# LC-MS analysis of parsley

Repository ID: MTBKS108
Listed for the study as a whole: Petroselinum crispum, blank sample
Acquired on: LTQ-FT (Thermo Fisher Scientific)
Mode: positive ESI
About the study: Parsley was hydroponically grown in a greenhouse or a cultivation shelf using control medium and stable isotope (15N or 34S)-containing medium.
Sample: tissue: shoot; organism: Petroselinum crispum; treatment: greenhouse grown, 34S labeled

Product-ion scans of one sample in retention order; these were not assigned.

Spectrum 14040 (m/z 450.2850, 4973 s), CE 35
mz           int
433.3035     100
434.1079     55
393.2981     12
349.1277     10
337.2496     9
268.9615     8
415.3311     7
391.0542     6
279.7010     6
281.2738     6
257.0466     5
336.0981     5
289.3212     4
308.6863     4

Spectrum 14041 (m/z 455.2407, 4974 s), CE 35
mz           int
291.1687     100

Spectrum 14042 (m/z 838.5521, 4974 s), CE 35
mz           int
313.2853     100
541.3315     94
575.5524     89
337.3619     59
565.3649     29
803.4084     25
467.2218     10
577.2905     7
593.3663     7
666.4549     5
447.6602     5
257.2253     5
594.3782     4
263.2322     4

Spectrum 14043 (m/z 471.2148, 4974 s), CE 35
mz           int
307.2365     100
453.3325     13
439.0992     7
218.0630     6
452.3256     6
243.0979     5
429.5288     5
430.1894     4
425.2798     3
225.0797     3
424.5030     3
447.8308     3
355.2562     2
295.0531     2

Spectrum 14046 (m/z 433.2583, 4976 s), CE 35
mz           int
252.1010     100
416.1241     41
251.0346     41
184.0574     39
424.9896     23
270.2138     18
234.2360     16
268.9245     10
233.1996     10
147.9625     7
348.0289     6
417.0413     6
419.7111     5
401.9953     5

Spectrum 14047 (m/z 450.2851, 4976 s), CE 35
mz           int
434.1142     100
433.2718     52
391.0987     6
220.9589     6
393.2908     6
270.2150     6
237.2552     5
429.9970     5
415.2744     4
225.1798     4
391.7127     4
200.0707     4
341.1249     4
281.3515     3

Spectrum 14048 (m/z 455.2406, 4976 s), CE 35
mz           int
291.1794     100

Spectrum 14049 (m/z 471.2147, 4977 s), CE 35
mz           int
307.2647     100
430.0506     23
217.8591     7
425.2702     6
453.2908     6
393.2955     4
444.5222     4
277.1174     4
281.0776     4
409.3962     3
395.1690     3
176.9452     3
439.2343     3
397.3553     3

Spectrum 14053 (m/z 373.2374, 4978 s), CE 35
mz           int
355.4203     100
312.3126     49
313.1448     39
190.8941     35
283.2976     26
356.4211     21
345.1239     18
329.9721     15
270.8673     13
259.1910     12
358.1244     12
331.0907     12
213.2389     11
341.1630     10

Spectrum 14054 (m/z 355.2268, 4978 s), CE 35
mz           int
337.2042     100
149.0883     97
257.0784     89
191.0733     26
299.2472     11
255.1846     9
205.1707     7
231.0957     6
151.0840     5
189.0200     5
229.1938     5
281.1688     4
271.1721     4
267.1259     4

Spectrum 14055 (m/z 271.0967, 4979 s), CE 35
mz           int
203.0031     100

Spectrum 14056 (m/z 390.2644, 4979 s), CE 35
mz           int
345.3177     100
164.9292     77
347.2037     52
135.0320     50
207.9953     38
357.0870     35
358.4349     32
298.3579     31
306.3053     29
221.0886     26
112.9601     24
344.0571     21
341.2703     15
318.3088     15

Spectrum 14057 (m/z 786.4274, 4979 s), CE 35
mz           int
624.3173     100
606.4630     14
605.7726     2

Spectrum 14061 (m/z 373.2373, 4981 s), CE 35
mz           int
355.1504     100
354.3638     99
345.2602     48
299.0771     29
275.1920     24
269.0567     22
207.1012     21
288.0046     20
193.2017     20
313.1907     19
149.1935     18
134.9746     16
290.8956     15
355.8972     15

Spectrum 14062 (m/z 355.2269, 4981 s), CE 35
mz           int
149.0479     100
257.1251     68
337.1922     65
191.1343     17
299.1531     9
205.1318     7
255.2152     6
281.1893     5
151.0561     4
271.1980     4
326.3161     4
217.1077     4
231.2325     4
295.3206     4

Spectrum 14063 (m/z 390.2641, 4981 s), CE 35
mz           int
372.1073     100
356.8587     54
362.4229     47
248.9554     40
330.3374     37
336.2909     31
373.7119     29
179.0190     28
164.1481     26
137.0279     19
319.2054     16
340.6830     15
365.9873     14
296.9864     13

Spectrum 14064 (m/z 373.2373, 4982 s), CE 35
mz           int
356.2267     100
274.2590     25
326.3495     20
191.1615     19
356.9633     17
338.3489     11
276.1967     11
339.0861     11
205.0518     9
296.0574     8
256.1475     8
243.1666     7
230.0714     7
330.8911     7

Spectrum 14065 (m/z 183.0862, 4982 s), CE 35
mz           int
164.9454     100
147.0078     62
129.0127     11
111.0384     4
167.9407     4
68.9591      3
99.0172      3
141.9703     2
122.9792     2

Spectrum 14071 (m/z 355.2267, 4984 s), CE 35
mz           int
149.0164     100
337.2040     36
257.2003     35
191.0716     11
205.1474     6
255.1909     4
299.2462     4
271.2675     3
231.0767     3
281.2907     3
151.0728     2
217.1391     2

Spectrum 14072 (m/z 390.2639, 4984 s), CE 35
mz           int
372.3501     100
348.2923     44
177.0280     30
234.0482     29
362.2043     28
330.1441     25
362.9779     25
167.0325     23
326.7948     23
299.3052     20
279.2705     20
270.9598     13

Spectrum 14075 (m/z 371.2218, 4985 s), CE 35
mz           int
353.0888     100
353.6980     63
352.1749     58
355.0907     54
294.2848     35
273.1474     30
339.1808     29
214.9742     28
349.9473     20
325.2636     17
344.2474     16
283.8320     15
259.3253     15
307.2563     14

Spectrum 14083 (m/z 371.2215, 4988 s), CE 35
mz           int
353.2851     100
355.1078     68
352.0763     27
149.1603     21
206.1951     19
362.4449     19
177.0089     18
164.9969     13
218.9472     12
274.2831     11
245.2604     10
306.2573     10
343.2545     10
361.8016     9

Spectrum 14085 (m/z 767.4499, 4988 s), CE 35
mz           int
481.6714     100
749.4640     90
415.1617     83
583.9882     73
601.2304     64
595.5654     63
593.5432     59
725.5895     56
733.1959     54
367.3486     52
509.3156     51
447.2828     51
301.1793     44
731.0460     42

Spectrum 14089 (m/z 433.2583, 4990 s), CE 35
mz           int
251.1243     100
269.1865     27
215.1662     25
233.2247     24
415.2601     19
146.9853     8
165.0481     4
135.1066     3
151.1054     3
169.0723     2
149.0612     2
195.1124     2

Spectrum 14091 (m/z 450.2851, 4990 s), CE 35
mz           int
432.9136     100
269.0665     5
251.1995     5

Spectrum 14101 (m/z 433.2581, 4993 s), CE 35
mz           int
251.1451     100
269.1875     35
233.1479     31
215.1302     26
415.2278     23
146.9605     9
414.4943     6
151.0673     3
155.0939     3
135.1103     2
169.1535     2
164.9387     2

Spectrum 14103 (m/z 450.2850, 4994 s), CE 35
mz           int
433.0034     100
432.3961     17
251.2624     6
268.9968     5
427.0533     2

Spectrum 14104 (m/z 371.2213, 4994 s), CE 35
mz           int
353.2677     100
355.2183     49
206.7770     27
160.0146     23
203.2197     19
177.1731     15
128.1352     14
235.0309     14
356.2834     11
254.9669     11
228.8176     10
165.1037     9
184.0348     8
311.2141     8

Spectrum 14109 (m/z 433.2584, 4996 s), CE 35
mz           int
251.1202     100
269.0231     36
215.1467     27
233.1253     22
415.3614     15
414.7210     10
146.9840     8
164.8667     4
148.9890     3
155.0230     2

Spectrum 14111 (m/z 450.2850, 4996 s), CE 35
mz           int
433.0581     100
432.2562     15
269.0059     7
251.2064     7

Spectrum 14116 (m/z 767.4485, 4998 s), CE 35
mz           int
749.4782     100
705.4088     45
449.5161     21
693.3568     18
737.1125     16
313.0261     15
706.5911     15
493.4055     14
636.8315     11
377.3669     11
610.3288     10
685.6776     9
707.6763     9
417.2185     9

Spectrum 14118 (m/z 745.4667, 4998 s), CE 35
mz           int
727.4532     100
437.2478     50
604.5085     44
603.5363     20
375.3162     19
728.3685     19
595.6819     18
639.5385     15
270.1190     15
521.6307     15
664.9255     15
658.1476     14
271.0984     14
239.0909     12

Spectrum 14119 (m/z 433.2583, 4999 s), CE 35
mz           int
252.2499     100
251.1552     98
351.0680     63
416.2751     44
234.2361     38
216.1946     34
215.1584     24
270.2403     18
233.0987     18
147.0492     13
148.0967     6
425.3650     6
417.1482     6
385.1721     5

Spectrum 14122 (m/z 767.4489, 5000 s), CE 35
mz           int
705.2935     100
706.2433     39
749.5911     31
748.3209     21
604.1132     16
467.7451     16
409.3511     16
393.1509     13
532.5457     9
747.1020     9
423.3413     9
335.2514     8
731.8856     8
695.6715     8

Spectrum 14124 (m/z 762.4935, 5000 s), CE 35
mz           int
744.4049     100
745.4784     82
575.1688     75
718.4924     62
576.3688     61
588.5445     56
504.4350     53
581.4734     49
577.5585     49
719.6635     48
442.4882     47
513.2369     47
353.2017     45
717.3574     43

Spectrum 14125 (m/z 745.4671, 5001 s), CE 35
mz           int
727.3906     100
604.4614     55
429.0746     27
690.1347     24
549.2607     22
531.3989     16
573.1579     15
521.3179     12
485.4329     11
617.5051     11
463.4460     11
413.3163     10
443.1699     10
308.0853     10

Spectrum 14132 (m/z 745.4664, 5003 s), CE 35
mz           int
727.4992     100
601.4849     29
604.5727     18
671.3788     18
463.8524     17
531.2010     15
562.8193     14
551.2925     14
659.6293     14
728.2319     14
394.2322     13
419.2687     13
573.6783     13
691.3898     12

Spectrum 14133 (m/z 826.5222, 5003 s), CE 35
mz           int
664.4329     100
367.3568     73
608.7861     70
610.6879     64
790.7775     61
514.9388     61
571.4686     49
490.7556     48
319.1320     36
643.2568     34
702.5805     30
425.0070     29
554.5554     29
614.4111     25

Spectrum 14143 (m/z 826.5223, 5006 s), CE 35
mz           int
811.4907     100
610.6714     60
512.3560     58
396.4456     48
710.4727     33
454.1856     32
667.3322     26
498.4425     24
767.3697     24
531.5471     24
484.3290     21
638.7255     20
790.4599     19

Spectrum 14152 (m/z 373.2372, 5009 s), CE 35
mz           int
356.2415     100
274.0193     42
357.2950     19
192.2173     19
326.2565     18
273.1131     16
281.0283     15
247.1564     14
346.1896     13
204.2183     13
313.2827     12
318.1764     11
244.0264     9
270.0518     8

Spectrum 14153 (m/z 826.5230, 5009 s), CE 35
mz           int
765.2936     100
714.4833     58
697.6931     53
644.2963     51
808.4110     42
267.2937     36
491.8653     27
588.2985     22
782.5805     20
544.6520     20

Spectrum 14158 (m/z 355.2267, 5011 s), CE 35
mz           int
149.0322     100
337.2193     39
257.1797     38
191.0585     14
205.0435     6
299.2714     5
255.2313     4
281.2411     3
231.1623     3
271.2535     3
295.2283     3
151.0089     2

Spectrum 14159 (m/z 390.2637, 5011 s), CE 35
mz           int
346.6845     100
320.1987     85
358.2665     67
275.2697     48
301.7842     42
138.0147     32
327.0544     28
347.3811     28
263.2148     27
129.8401     26
257.1757     25
303.0738     24
315.1626     19
179.0131     19

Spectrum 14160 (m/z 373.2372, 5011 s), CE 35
mz           int
356.2619     100
312.3010     82
273.3098     18
149.0334     14
282.9611     12
151.0813     11
113.0186     10
277.0983     9
338.0613     9
240.0984     7
343.9943     6
345.0314     6
295.9805     5
351.1716     5

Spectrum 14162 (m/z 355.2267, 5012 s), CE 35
mz           int
338.2526     100
258.1152     94
149.0161     71
150.0809     47
257.1536     24
192.0926     12
296.2979     11
300.2188     10
256.2201     9
191.1141     9
271.8153     6
328.1445     6
205.1676     5
232.1873     5

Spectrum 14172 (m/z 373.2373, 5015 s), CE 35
mz           int
356.3294     100
312.2213     30
191.1437     15
338.2209     13
220.1230     12
152.0436     9
274.1244     9
273.2086     7
150.9291     7
286.1974     5
221.2407     5
205.2603     4
208.0471     4
357.2132     4

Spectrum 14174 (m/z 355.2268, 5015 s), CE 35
mz           int
338.3030     100
149.0730     54
258.2022     50
150.0898     41
257.1542     23
192.1206     10
300.1482     8
191.0840     8
328.1689     8
205.1754     7
299.2692     6
151.9974     6
282.1231     5
296.2421     5

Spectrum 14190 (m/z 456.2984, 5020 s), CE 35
mz           int
438.1402     100
315.3359     54
313.3442     23
314.2402     16
292.2085     12
291.2471     8
395.1445     4
436.1354     3

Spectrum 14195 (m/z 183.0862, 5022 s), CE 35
mz           int
164.9171     100
146.9696     59
129.0091     10
68.9845      4
110.9937     3
142.0083     3
98.9359      2
168.0743     2

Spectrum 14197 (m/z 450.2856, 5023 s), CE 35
mz           int
432.3792     100
433.0573     14
216.1242     13
322.3887     10
169.9637     9
414.3801     7
302.2215     7
298.3069     6
394.0906     6
405.4101     5

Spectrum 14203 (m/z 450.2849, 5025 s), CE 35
mz           int
431.3221     100
432.2206     87
432.8998     73
318.3192     49
197.8665     45
365.1954     44
392.3253     38
145.0482     34
404.2596     33
192.9343     31
406.4587     28
245.2301     25
263.1856     25
155.9153     21

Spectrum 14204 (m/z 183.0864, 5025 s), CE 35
mz           int
164.9756     100
146.9815     59
128.9417     11
68.9057      4
110.9010     3
141.9250     3
98.9806      3

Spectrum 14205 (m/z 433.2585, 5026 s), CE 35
mz           int
271.1559     100
251.1930     96
415.3882     57
269.0611     39
215.1620     24
375.3119     21
233.2266     20
373.3736     17
323.0517     16
155.0424     11
349.2890     10
362.1828     10
133.1299     9
386.4520     9

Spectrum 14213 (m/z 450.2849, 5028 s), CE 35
mz           int
432.4035     100
433.1617     68
389.4555     39
435.4272     34
390.1498     27
381.0047     24
165.1768     21
248.9655     14
137.0008     14
330.9672     13
277.7877     12
363.3480     12
351.0858     10
282.1794     10

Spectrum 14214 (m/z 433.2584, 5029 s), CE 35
mz           int
251.1868     100
414.9347     59
271.0832     35
269.0429     29
233.1429     26
215.0600     18
415.8322     13
341.1860     9
135.1473     8
144.9507     4
153.1226     4
373.1949     4
397.1305     4
196.0071     3

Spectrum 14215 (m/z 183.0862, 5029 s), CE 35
mz           int
164.9468     100
146.9399     60
128.9922     11
68.9115      4
110.9253     4
98.8974      3
141.9556     3

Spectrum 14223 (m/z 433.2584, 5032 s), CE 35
mz           int
251.1569     100
269.1154     67
415.2522     62
271.0567     42
233.1416     39
215.2299     18
387.1236     10
283.2028     8
416.0639     7
400.9757     6
210.1600     6
341.3267     6
345.3201     6
135.1668     5

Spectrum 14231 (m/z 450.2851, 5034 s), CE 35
mz           int
433.9524     100
393.1626     14
391.4472     5
219.0818     5
164.9324     5
251.2319     5
341.2416     5
442.4782     4
378.3052     3
269.9055     3
257.3027     3
324.9197     3
186.9954     2
367.2252     2

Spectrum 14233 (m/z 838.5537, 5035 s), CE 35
mz           int
313.3571     100
541.2301     75
575.5700     56
337.3327     40
565.2093     23
803.3530     16
467.3128     5
577.2653     5
473.3567     5
593.3071     4
355.4262     4
263.3283     4
821.6691     4
490.8457     3

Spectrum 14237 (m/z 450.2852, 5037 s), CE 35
mz           int
433.4673     100
434.1980     80
393.3090     11
269.0241     11
391.4453     10
221.1791     9
270.0632     8
377.3492     8
345.1930     5
283.1732     5
421.7059     4
363.1830     4
252.1702     4
134.9451     4

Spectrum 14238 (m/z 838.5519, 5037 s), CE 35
mz           int
313.3108     100
575.5860     89
541.2407     67
337.3248     39
565.3293     27
803.4381     27
574.9678     15
331.0760     13
821.5792     9
593.6510     5
820.3399     5
467.1815     4
371.3272     4
577.8105     4

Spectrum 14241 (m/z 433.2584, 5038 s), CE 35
mz           int
184.0927     100
252.1601     87
416.2214     81
251.1286     60
270.1610     51
269.0421     36
425.0179     32
233.1855     30
349.3771     18
402.1847     16
151.0718     11
334.7388     11
272.0527     10
418.9406     10

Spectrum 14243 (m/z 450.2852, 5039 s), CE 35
mz           int
434.1304     100
433.3195     56
391.1863     18
409.8496     12
389.2233     8
415.3886     8
222.9524     6
251.9546     5
269.2269     4
295.2823     4
259.3139     3
437.6875     3
339.1241     3
135.1730     3

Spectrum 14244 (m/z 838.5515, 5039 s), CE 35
mz           int
313.2940     100
541.2169     81
575.5594     73
337.3064     41
565.2576     25
803.3140     20
331.0886     6
539.2634     6
467.1431     5
314.3036     4
577.5040     4
491.0234     4
257.0505     3
673.4511     3

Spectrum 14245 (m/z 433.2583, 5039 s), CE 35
mz           int
184.0681     100
416.2130     51
425.3986     38
424.7528     36
252.2071     34
234.1244     25
215.0497     15
270.2670     12
200.9471     11
331.3762     10
147.0516     10
312.8091     9
269.1773     9
188.1163     9

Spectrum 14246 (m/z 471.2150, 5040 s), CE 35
mz           int
307.2028     100
452.2773     27
373.2452     26
430.1020     25
396.1068     11
449.9225     10
453.4621     10
218.0165     9
193.2044     7
424.8052     7
265.0435     6
351.0737     6
181.1364     5
435.1526     5

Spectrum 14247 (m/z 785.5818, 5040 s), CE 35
mz           int
623.5639     100
644.4167     35
387.4529     26
767.3253     22
569.0826     15
622.6850     14
503.9953     13
602.5793     12
749.4889     12
605.7223     12
645.0624     12
697.1332     12
539.0218     11
369.0893     11

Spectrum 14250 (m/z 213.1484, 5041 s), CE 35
mz           int
181.0056     100

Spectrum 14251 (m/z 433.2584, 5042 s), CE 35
mz           int
184.0193     100
252.2563     90
425.0537     74
251.1445     72
402.2478     39
270.1156     29
272.1360     24
403.9066     19
342.2792     17
349.1181     15
215.2239     13
350.1238     12
136.8907     11
312.7179     10

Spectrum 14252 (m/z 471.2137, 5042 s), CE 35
mz           int
307.1604     100
453.1256     23
430.0380     12
439.5055     11
289.2323     9
425.4293     7
373.3190     5
371.1553     5
453.7701     5
383.4652     5
259.2896     4
219.9161     4
219.1105     4
323.2326     3

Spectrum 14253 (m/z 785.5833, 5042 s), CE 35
mz           int
623.3792     100
644.4152     61
622.2818     32
388.2906     24
605.4310     16
766.9896     14
313.3163     14
471.2426     11
498.3380     10
645.0728     10
493.1876     10
587.5685     9
596.1105     8
573.3156     7

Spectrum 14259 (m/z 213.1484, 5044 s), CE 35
mz           int
181.0268     100

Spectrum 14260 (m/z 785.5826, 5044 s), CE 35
mz           int
623.3902     100
644.4854     74
505.5248     16
573.4753     13
651.2642     12
387.1631     12
534.4512     11
381.1107     10
767.6123     10
571.5546     10
590.5708     9
335.1996     9
433.4728     8
541.7408     8

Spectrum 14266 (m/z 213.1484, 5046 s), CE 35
mz           int
181.0525     100

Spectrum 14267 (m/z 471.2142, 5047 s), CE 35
mz           int
307.2464     100
430.1408     52
453.3902     25
217.9299     20
345.2294     11
280.9452     10
415.1947     9
438.4303     9
397.1773     8
256.9486     8
209.0330     7
412.4300     7
227.0822     7
222.7410     7

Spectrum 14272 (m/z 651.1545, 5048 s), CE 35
mz           int
271.1075     100
519.0845     57
509.3194     52
510.4310     13
565.2064     5
632.8237     4
433.2546     4
313.3128     4
475.2482     3
607.1939     3
403.1614     2

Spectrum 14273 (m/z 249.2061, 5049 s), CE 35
mz           int
173.0096     100
115.0448     24
231.0359     16
116.9887     10
174.9873     8
100.9363     6
193.1338     3
207.0617     3
191.0326     2

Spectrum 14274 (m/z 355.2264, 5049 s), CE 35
mz           int
337.3201     100
149.0949     67
257.1385     50
326.3896     31
313.1483     28
266.9003     20
313.9967     14
190.9893     13
332.1690     11
299.3104     9
295.1838     9
205.1472     8
281.2509     6
217.1496     5

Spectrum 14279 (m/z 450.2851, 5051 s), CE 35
mz           int
432.8106     100
268.8386     11
251.2979     5
422.7375     3
414.0323     3

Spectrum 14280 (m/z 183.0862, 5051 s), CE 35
mz           int
164.9619     100
147.0604     62
128.9902     11
68.9543      4
141.9564     3
111.0558     3
98.9702      3

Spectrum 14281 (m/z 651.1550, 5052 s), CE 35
mz           int
271.0241     100
519.1656     63
509.3514     49
510.4494     10
433.2075     7
313.1212     5
564.9435     4
633.3245     2
607.2070     2
475.1293     2

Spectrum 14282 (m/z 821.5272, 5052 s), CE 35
mz           int
762.3478     100
541.4274     21
575.4754     17
641.4342     14
803.3005     13
599.2674     10
612.4882     9
659.4383     9
700.3296     8
337.0507     8
783.7530     7
637.1932     7
364.9789     6
251.2675     6

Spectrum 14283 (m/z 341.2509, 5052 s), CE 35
mz           int
323.2608     100
247.2478     7
134.9891     4
305.2263     4
121.0280     3
161.0520     3
189.0997     3
175.0513     3
108.9928     3
231.0913     2
149.0133     2
245.1417     2
217.1710     2
312.8752     2

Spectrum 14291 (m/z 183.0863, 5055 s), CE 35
mz           int
164.9237     100
146.9949     59
129.0303     11
142.0069     3
110.9995     3
98.9231      2

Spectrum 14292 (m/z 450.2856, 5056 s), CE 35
mz           int
433.1124     100
432.4096     33
251.1411     14
405.1642     7
314.3738     6
414.3748     6
333.1135     6
441.0085     6
284.0359     6
286.0196     5
354.3316     5
249.1687     4
419.0239     3
412.2604     3

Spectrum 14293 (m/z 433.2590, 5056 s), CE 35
mz           int
251.1877     100
415.2623     97
271.0682     60
269.1142     37
387.3088     33
233.1906     29
215.2456     23
416.1178     15
134.9444     15
315.3835     12
375.4226     11
389.4154     11
341.4030     10
318.7654     9

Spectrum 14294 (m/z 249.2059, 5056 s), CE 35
mz           int
173.1398     100
114.9734     30
230.9931     18
116.8607     15
174.9273     8
100.9875     6
190.8744     3
221.1948     3
132.9371     3
189.1695     3
193.1330     2

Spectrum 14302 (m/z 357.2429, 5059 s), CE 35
mz           int
339.2863     100
257.1793     74
151.0688     61
191.0913     11
229.1430     9
231.1071     7
204.9813     6
269.2300     6
271.2095     6
219.1628     5
255.2391     5
321.2725     5
189.1299     5
176.8909     5

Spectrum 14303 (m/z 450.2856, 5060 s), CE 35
mz           int
432.8317     100
269.0753     21
433.4733     17
414.8737     5
406.1222     4
407.4900     4
335.1764     4
344.3894     4
351.3711     3
347.0054     3
319.1839     2
168.8798     2
222.9873     2
330.1087     2

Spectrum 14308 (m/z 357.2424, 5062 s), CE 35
mz           int
339.1716     100
257.1566     55
151.0157     39
191.0673     11
255.2208     10
283.3501     8
205.1083     7
221.0254     5
245.1299     4
271.2973     4
239.2281     4
269.2358     4
189.0862     3
329.0503     3

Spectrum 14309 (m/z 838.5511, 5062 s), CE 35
mz           int
313.3202     100
575.4164     95
541.2693     64
337.3046     36
803.4803     28
565.2681     21
331.2502     7
593.4042     6
820.9193     5
539.2450     5
245.1291     5
785.1516     4
617.6036     4
561.4387     4
